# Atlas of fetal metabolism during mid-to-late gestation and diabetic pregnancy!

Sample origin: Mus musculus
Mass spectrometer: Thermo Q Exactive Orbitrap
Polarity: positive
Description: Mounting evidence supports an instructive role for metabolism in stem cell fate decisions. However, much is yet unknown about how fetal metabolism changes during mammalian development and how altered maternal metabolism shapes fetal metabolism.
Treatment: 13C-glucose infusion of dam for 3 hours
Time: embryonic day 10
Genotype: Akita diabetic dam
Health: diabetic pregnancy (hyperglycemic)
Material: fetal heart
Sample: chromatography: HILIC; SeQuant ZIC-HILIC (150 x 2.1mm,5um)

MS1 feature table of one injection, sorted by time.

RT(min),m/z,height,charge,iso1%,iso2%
11.09,380.8581,4.7e3,-,-,-
11.15,189.1349,2.7e5,1,7,-
11.15,196.1183,3.9e4,-,-,-
11.15,133.1140,3.0e4,-,-,-
11.15,240.9252,2.4e4,-,-,-
11.15,158.9223,2.0e4,-,-,-
11.15,262.9071,2.0e4,-,-,-
11.15,300.8917,1.5e4,-,-,-
11.15,505.9599,1.1e4,-,-,-
11.15,133.0765,1.0e4,-,-,-
11.15,300.9838,1.0e4,-,-,-
11.15,244.0336,8.5e3,-,-,-
11.15,243.1581,7.1e3,-,-,-
11.15,522.9884,6.5e3,-,-,-
11.15,275.9346,6.1e3,-,-,-
11.15,115.0759,4.6e3,-,-,-
11.15,278.8811,4.5e3,-,-,-
11.21,142.9483,1.4e5,-,-,-
11.21,203.0070,5.5e4,-,-,-
11.21,306.0934,5.1e4,-,-,-
11.21,218.9844,4.8e4,-,-,-
11.21,212.0593,3.8e4,-,-,-
11.21,220.9255,3.1e4,-,-,-
11.21,328.0754,1.8e4,-,-,-
11.21,260.0109,1.7e4,-,-,-
11.21,428.2758,1.4e4,-,-,-
11.21,297.9167,1.2e4,-,-,-
11.21,180.9042,1.2e4,-,-,-
11.21,177.9578,7.8e3,-,-,-
11.21,322.9658,5.6e3,-,-,-
11.21,319.8986,5.5e3,-,-,-
11.21,176.9239,5.2e3,-,-,-
11.21,186.1968,4.7e3,-,-,-
11.27,257.1533,2.3e5,1,10,5
11.27,217.9504,3.8e4,-,-,-
11.27,216.1709,9.9e3,-,-,-
11.27,222.9210,8.6e3,-,-,-
11.27,205.0046,8.5e3,-,-,-
11.27,242.9072,8.3e3,-,-,-
11.27,186.9120,6.6e3,-,-,-
11.27,303.9213,5.9e3,-,-,-
11.27,238.8988,5.5e3,-,-,-
11.33,284.1970,6.4e4,1,15,-
11.33,164.9303,4.3e4,-,-,-
11.33,183.1106,2.8e4,-,-,-
11.33,424.1022,2.5e4,-,-,-
11.33,372.2162,1.1e4,-,-,-
11.33,339.2645,1.1e4,-,-,-
11.33,281.0874,1.0e4,-,-,-
11.33,205.0929,8.4e3,-,-,-
11.33,183.9750,8.1e3,-,-,-
11.33,162.1259,7.2e3,-,-,-
11.33,280.9842,7.1e3,-,-,-
11.33,358.2340,6.9e3,-,-,-
11.33,212.0336,6.1e3,-,-,-
11.33,198.1493,4.4e3,-,-,-
11.39,137.0712,1.1e5,1,8,-
11.39,466.1129,8.1e4,1,36,19
11.39,469.1232,4.1e4,-,-,-
11.39,306.0756,2.9e4,-,-,-
11.39,488.0952,2.1e4,1,27,-
11.39,144.1022,1.4e4,-,-,-
11.39,221.0175,8.4e3,-,-,-
11.39,328.0576,7.7e3,-,-,-
11.39,161.1217,6.7e3,-,-,-
11.39,161.0741,5.0e3,-,-,-
11.39,236.8993,4.5e3,-,-,-
11.45,128.9539,3.6e4,-,-,-
11.45,201.9730,2.1e4,-,-,-
11.45,144.9277,1.8e4,-,-,-
11.45,223.9547,1.7e4,-,-,-
11.45,239.9326,1.6e4,-,-,-
11.45,120.9727,1.4e4,-,-,-
11.45,202.9220,1.2e4,-,-,-
11.45,186.9444,1.1e4,-,-,-
11.45,75.0561,8.9e3,-,-,-
11.45,274.0572,7.2e3,-,-,-
11.45,290.0347,6.8e3,-,-,-
11.45,136.9500,6.4e3,-,-,-
11.45,404.8652,5.2e3,-,-,-
11.45,178.9032,4.1e3,-,-,-
11.51,242.9995,1.6e4,-,-,-
11.51,168.9463,1.0e4,-,-,-
11.51,197.0085,8.3e3,-,-,-
11.51,380.8944,7.7e3,-,-,-
11.51,204.0077,7.0e3,-,-,-
11.51,324.8991,6.8e3,-,-,-
11.51,239.9644,4.8e3,-,-,-
11.57,203.9561,1.4e4,-,-,-
11.57,160.1082,6.4e3,-,-,-
11.63,598.0684,1.9e5,1,30,23
11.63,603.0247,5.6e4,1,32,23
11.63,405.0096,4.9e4,-,-,-
11.63,604.0885,4.7e4,1,20,-
11.63,601.0784,4.1e4,1,38,-
11.63,422.0361,2.2e4,-,-,-
11.63,625.0068,1.5e4,-,-,-
11.63,609.0446,1.4e4,-,-,-
11.63,251.1602,1.3e4,-,-,-
11.63,603.0848,1.3e4,-,-,-
